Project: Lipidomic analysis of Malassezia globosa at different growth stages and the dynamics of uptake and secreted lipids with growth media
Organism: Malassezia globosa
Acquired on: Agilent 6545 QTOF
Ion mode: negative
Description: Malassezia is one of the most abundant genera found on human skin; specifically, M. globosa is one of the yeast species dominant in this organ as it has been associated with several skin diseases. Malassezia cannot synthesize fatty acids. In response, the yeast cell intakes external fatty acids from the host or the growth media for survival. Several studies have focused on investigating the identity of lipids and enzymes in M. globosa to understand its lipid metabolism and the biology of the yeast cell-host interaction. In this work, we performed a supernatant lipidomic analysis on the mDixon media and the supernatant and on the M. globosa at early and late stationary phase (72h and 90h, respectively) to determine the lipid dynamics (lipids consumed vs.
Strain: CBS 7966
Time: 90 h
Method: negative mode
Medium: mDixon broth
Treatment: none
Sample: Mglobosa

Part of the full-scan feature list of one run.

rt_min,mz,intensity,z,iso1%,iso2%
12.50,233.029,9.6e2,-,-,-
12.56,281.250,1.0e3,-,-,-
12.57,262.038,8.5e2,-,-,-
12.59,218.032,1.7e3,-,-,-
12.59,175.874,9.9e2,-,-,-
12.59,219.028,1.5e3,-,-,-
12.59,159.023,1.0e3,-,-,-
12.60,104.001,9.6e2,-,-,-
12.60,119.025,9.4e2,-,-,-
12.61,529.321,1.3e3,-,-,-
12.61,109.041,9.3e2,-,-,-
12.62,116.025,9.7e2,-,-,-
12.63,177.016,9.8e2,-,-,-
12.65,176.020,9.0e2,-,-,-
12.66,218.014,9.9e2,-,-,-
12.66,175.020,9.2e2,-,-,-
12.66,221.024,9.2e2,-,-,-
12.66,193.011,8.9e2,-,-,-
12.67,116.928,9.9e2,-,-,-
12.67,102.005,9.0e2,-,-,-
12.70,899.234,9.4e2,-,-,-
12.71,191.016,1.8e3,-,-,-
12.72,230.014,1.2e3,-,-,-
12.72,443.351,9.5e2,-,-,-
12.72,174.024,1.7e3,-,-,-
12.72,116.928,1.0e3,-,-,-
12.73,471.381,8.9e2,-,-,-
12.73,312.173,8.6e2,-,-,-
12.74,460.314,1.1e3,-,-,-
12.74,715.515,9.5e2,-,-,-
12.75,723.519,1.1e3,1,51,-
12.75,765.491,8.5e2,1,63,-
12.75,743.514,1.2e3,-,-,-
12.75,692.512,1.2e3,-,-,-
12.76,1286.054,1.4e3,1,74,-
12.76,247.023,1.3e3,-,-,-
12.76,159.022,1.1e3,-,-,-
12.76,129.002,8.7e2,-,-,-
12.76,665.493,1.3e3,-,-,-
12.77,517.323,1.2e3,-,-,-
